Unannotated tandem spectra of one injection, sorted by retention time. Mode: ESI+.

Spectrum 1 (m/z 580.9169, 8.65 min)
389.254:999|447.294:987

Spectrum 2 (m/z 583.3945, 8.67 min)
203.053:54|389.253:31|447.293:47
558.028:39|563.396:28|580.384:42
583.394:999

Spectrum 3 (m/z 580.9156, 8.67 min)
117.091:999|157.109:653|175.133:926
389.252:749|447.301:806|563.380:822

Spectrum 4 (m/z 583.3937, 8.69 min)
203.052:34|389.246:74|447.292:54
558.016:82|580.352:106|580.853:81
583.393:999

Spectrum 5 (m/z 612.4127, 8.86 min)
389.253:54|447.297:53|505.336:61
612.418:999

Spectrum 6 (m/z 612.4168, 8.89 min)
117.093:45|203.054:41|331.215:64
447.294:71|448.298:33|505.331:47
563.380:39|612.416:999

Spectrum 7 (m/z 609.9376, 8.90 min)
157.104:526|313.206:526|331.215:679
389.260:999|447.304:599|505.337:806
563.357:593

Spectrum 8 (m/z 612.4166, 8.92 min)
203.050:82|313.198:60|389.253:73
447.299:85|505.338:101|563.380:49
612.414:999

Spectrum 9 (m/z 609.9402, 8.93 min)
175.133:823|203.052:999|331.215:618
337.110:709|447.287:656|505.339:846

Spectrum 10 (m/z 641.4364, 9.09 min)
203.054:31|365.102:34|389.248:44
447.294:50|505.341:39|639.413:31
641.437:999

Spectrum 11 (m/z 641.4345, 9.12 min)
280.818:27|389.252:44|447.294:37
505.339:40|564.384:33|641.438:999

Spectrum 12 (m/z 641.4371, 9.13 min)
389.249:43|447.295:52|505.337:45
641.437:999

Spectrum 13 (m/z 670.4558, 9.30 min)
175.133:49|447.293:41|448.301:37
505.335:37|575.504:47|576.506:38
622.024:166|623.034:39|667.367:34
670.458:999

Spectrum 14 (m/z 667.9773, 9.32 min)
389.251:184|447.301:198|505.346:132
564.388:125|621.416:228|622.029:999
623.045:146

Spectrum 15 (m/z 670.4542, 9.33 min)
175.136:31|389.246:36|447.295:65
575.504:32|622.027:123|623.034:43
670.457:999

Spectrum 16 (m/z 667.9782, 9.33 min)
99.080:137|389.257:229|447.292:528
505.340:162|621.424:198|622.032:999

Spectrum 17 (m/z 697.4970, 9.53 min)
117.091:894|447.296:999|505.335:810
573.491:734|575.499:671|599.496:622
621.411:671|679.464:545

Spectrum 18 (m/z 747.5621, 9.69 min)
203.058:68|308.296:112|309.301:53
339.290:72|603.538:90|604.537:42
605.550:133|606.547:56|745.505:39
747.562:999

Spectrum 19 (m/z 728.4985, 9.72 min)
117.090:27|175.131:24|389.254:41
447.296:41|563.383:38|599.505:73
600.500:44|621.422:32|679.456:26
728.499:999

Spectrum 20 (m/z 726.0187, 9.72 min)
117.091:999|175.131:872|447.297:605
505.341:799|563.378:509|599.509:896
621.428:618|622.423:466|679.467:612

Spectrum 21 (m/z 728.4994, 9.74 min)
117.089:22|157.096:22|175.135:23
203.054:52|337.103:49|389.251:27
447.287:26|599.506:45|600.508:28
728.501:999

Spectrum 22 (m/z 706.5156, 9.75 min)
157.129:35|203.058:58|703.538:999
704.538:426

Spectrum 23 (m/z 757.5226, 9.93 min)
125.000:20|184.074:999|185.077:49
757.519:202

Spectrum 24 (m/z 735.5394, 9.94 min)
108.085:734|117.088:999|175.134:819
233.179:862

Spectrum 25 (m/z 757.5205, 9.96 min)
184.074:999|185.078:51|757.519:159

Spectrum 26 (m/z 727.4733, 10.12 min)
87.042:76|183.043:52|203.049:84
231.084:50|365.111:66|599.504:136
600.500:78|704.467:49|704.982:57
727.473:999

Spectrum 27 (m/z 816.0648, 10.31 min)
99.079:24|115.080:20|157.123:19
175.135:21|203.054:33|284.814:28
313.197:29|331.212:18|335.258:19
337.110:34|389.250:41|447.296:40
487.330:22|505.333:27|563.376:30
621.420:60|629.550:59|630.558:34
737.510:29|814.553:100|816.064:999

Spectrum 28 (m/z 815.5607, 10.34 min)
117.091:33|135.110:15|157.105:27
157.121:24|186.124:30|203.055:22
233.177:21|284.819:30|365.104:17
389.256:28|447.292:66|505.333:40
563.381:39|621.415:34|622.421:27
629.549:51|630.565:24|679.459:24
680.476:24|737.501:26|795.548:19
815.562:999

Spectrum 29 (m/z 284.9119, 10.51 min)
112.077:53|115.964:121|116.973:91
117.958:65|118.972:53|133.977:95
135.044:389|143.049:176|151.098:58
171.047:122|192.877:98|201.055:999
202.057:92|210.883:151|212.882:74
222.866:54|228.896:233|230.879:109
233.901:135|238.882:111|240.877:44
246.899:61|251.911:147|256.890:54

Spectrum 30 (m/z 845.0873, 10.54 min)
175.129:27|177.116:24|186.124:30
203.053:57|244.167:26|389.250:47
447.291:39|505.342:44|563.382:41
621.424:32|622.434:23|679.457:41
680.474:26|737.498:44|738.496:27
843.574:102|845.084:999

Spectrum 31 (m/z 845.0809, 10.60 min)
190.906:74|203.056:91|389.252:66
447.303:67|621.404:79|679.466:81
843.568:127|845.082:999

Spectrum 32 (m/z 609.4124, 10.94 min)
203.053:132|389.251:59|429.285:47
609.413:999

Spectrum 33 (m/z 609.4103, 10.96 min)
117.094:41|203.053:129|310.311:36
380.248:51|389.253:51|447.289:61
505.350:33|563.373:47|607.522:32
609.412:999

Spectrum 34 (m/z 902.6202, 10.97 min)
117.090:33|157.123:26|175.130:37
186.124:38|447.288:44|505.341:69
563.378:97|621.421:76|622.421:34
679.448:43|737.504:30|795.549:29
853.588:30|902.623:999

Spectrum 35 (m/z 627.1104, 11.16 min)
186.126:103|380.253:81|389.254:91
409.270:93|429.276:90|447.300:173
467.308:77|505.339:78|525.347:76
542.016:121|563.387:91|621.419:120
623.042:77|624.036:999|624.378:78
625.035:162

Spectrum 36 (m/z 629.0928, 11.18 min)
117.091:31|157.123:25|203.055:29
351.225:24|380.255:22|389.248:29
409.271:46|447.298:46|496.332:26
505.339:69|563.384:45|629.097:999

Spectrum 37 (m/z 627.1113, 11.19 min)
175.132:66|289.939:50|313.194:52
331.209:58|380.242:54|389.252:90
409.274:56|438.292:59|438.787:52
447.294:92|542.008:85|621.424:97
622.421:50|623.031:77|624.035:999
624.379:66|625.039:156

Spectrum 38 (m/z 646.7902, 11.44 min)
87.044:408|186.126:666|256.910:388
337.110:542|372.254:378|389.250:954
438.295:552|438.795:751|447.296:999
475.286:577|496.328:641|505.333:636
563.372:726|621.425:452|632.418:383

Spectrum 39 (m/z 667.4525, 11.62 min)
175.132:46|380.248:45|417.248:38
429.283:36|467.297:42|621.416:41
622.027:52|649.408:43|652.113:49
667.450:999

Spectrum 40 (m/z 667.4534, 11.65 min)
365.112:47|380.247:48|389.251:37
417.243:61|423.763:26|438.285:29
447.302:37|467.316:24|475.290:32
481.307:26|505.336:33|563.369:31
568.370:27|621.427:29|651.429:34
651.766:44|652.103:27|667.449:999

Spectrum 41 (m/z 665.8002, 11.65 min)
359.211:513|380.250:532|409.267:889
438.787:532|447.300:733|452.784:818
475.287:506|505.336:999|533.329:837
563.383:584|622.029:753|649.409:720
652.099:759|663.443:558

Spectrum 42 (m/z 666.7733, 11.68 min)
87.045:65|157.124:57|186.124:86
351.229:57|365.109:66|380.734:59
394.247:84|409.270:132|417.243:87
423.266:85|429.278:64|438.290:57
447.293:136|452.287:130|452.796:56
487.328:56|496.831:49|505.333:75
510.826:53|525.357:65|539.353:52
545.371:58|563.380:75|591.380:79
622.041:87|649.415:49|651.434:103
666.771:999

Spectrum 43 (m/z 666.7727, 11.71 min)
203.051:96|311.286:78|313.195:95
365.104:98|389.251:85|394.246:73
408.262:63|409.263:85|438.297:88
439.296:65|447.290:92|452.288:68
467.306:130|475.295:70|505.336:159
533.335:93|554.367:77|563.373:73
621.414:69|622.029:121|651.763:117
652.129:64|666.769:999

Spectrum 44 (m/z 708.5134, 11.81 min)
203.051:26|439.206:110|440.211:30
495.266:691|496.270:237|497.278:41
551.330:932|552.332:334|553.335:58
607.393:999|608.396:390|609.399:77
663.455:827|664.459:372|665.465:105
666.465:22|705.463:29|708.510:41

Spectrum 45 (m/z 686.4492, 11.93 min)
389.250:36|409.265:43|417.242:33
423.271:32|452.332:32|475.299:40
496.336:32|510.314:34|533.329:37
563.374:37|649.429:46|671.128:41
671.447:56|679.462:53|686.448:999

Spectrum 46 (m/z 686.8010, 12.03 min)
313.199:23|342.221:25|351.230:30
380.244:43|389.251:38|409.270:30
438.283:48|438.784:35|467.305:30
496.830:25|564.382:26|621.419:22
679.471:28|686.802:999

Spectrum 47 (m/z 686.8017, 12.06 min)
380.250:35|409.264:48|423.767:37
438.287:47|438.787:37|447.290:53
467.314:53|496.332:48|496.836:45
505.339:34|525.855:34|554.875:65
621.422:46|683.451:33|686.802:999

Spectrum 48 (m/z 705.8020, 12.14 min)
365.110:55|417.250:61|423.267:65
423.766:70|475.284:61|495.270:83
551.326:91|591.379:41|649.420:63
663.464:42|690.119:61|690.814:42
691.122:62|705.798:999

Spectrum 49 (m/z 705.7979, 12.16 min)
203.053:66|365.227:60|395.254:46
414.265:51|423.265:44|452.288:107
452.795:44|539.851:54|551.320:43
568.370:55|591.361:52|663.452:46
690.138:55|690.457:103|705.800:999

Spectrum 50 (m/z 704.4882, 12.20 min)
157.121:542|365.108:584|452.291:999
533.328:830|539.348:584|649.403:795
690.130:795

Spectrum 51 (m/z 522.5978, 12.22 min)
520.594:50|522.600:999

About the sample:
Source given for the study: food metagenome
MS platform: maXis
Material: honey crisp apple couple of weeks old
Food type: Apple_raw
Setting: food
Method: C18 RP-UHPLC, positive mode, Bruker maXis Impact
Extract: ethanol
Title: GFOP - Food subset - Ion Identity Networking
